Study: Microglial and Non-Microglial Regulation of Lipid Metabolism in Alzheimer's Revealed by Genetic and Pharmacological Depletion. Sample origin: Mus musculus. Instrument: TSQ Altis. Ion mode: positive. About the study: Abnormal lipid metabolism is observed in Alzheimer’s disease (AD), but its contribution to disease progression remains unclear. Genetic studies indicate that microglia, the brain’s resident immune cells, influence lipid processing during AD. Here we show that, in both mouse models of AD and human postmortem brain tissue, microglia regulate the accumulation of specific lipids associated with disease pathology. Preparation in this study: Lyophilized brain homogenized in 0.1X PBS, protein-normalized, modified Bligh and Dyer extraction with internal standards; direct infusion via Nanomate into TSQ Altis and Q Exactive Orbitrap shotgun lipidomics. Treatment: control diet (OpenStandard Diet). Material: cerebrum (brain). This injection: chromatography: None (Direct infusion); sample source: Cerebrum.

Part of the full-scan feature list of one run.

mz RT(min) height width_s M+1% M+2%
656.5 5.24 2.8e5 4 - -
961.4 5.24 2.6e5 6 - -
978.3 5.24 2.5e5 286 - -
990.4 5.24 2.4e5 5 - -
925.8 5.25 4.4e5 10 - -
749.9 5.25 3.3e5 10 - -
882.0 5.25 3.1e5 16 - -
624.4 5.25 3.0e5 6 - -
962.8 5.25 2.6e5 13 - -
938.2 5.25 2.4e5 289 - -
997.1 5.25 2.4e5 7 - -
836.7 5.26 5.6e5 324 - -
729.6 5.26 5.4e5 49 - -
911.6 5.26 4.7e5 26 - -
942.7 5.26 3.4e5 58 - -
634.7 5.26 3.4e5 5 - -
922.6 5.26 2.9e5 9 - -
946.0 5.26 2.8e5 11 - -
974.5 5.26 2.8e5 11 - -
932.2 5.26 2.7e5 12 - -
844.8 5.28 8.7e5 5 48 -
843.7 5.28 7.0e5 265 - -
715.8 5.28 4.8e5 6 - -
946.8 5.28 4.5e5 7 - -
727.6 5.28 3.1e5 17 - -
937.8 5.28 2.9e5 15 - -
920.7 5.28 2.5e5 30 - -
923.8 5.29 4.1e5 279 - -
877.7 5.29 3.9e5 4 77 -
656.9 5.29 2.7e5 4 - -
924.4 5.29 2.6e5 5 - -
646.6 5.30 5.8e5 7 - -
932.7 5.30 2.6e5 324 - -
961.7 5.30 2.6e5 283 - -
711.5 5.32 5.9e5 6 - -
917.8 5.32 3.6e5 294 - -
893.2 5.32 2.4e5 18 - -
988.7 5.33 4.9e5 9 57 -
987.8 5.33 3.4e5 15 - -
871.3 5.33 3.4e5 10 - -
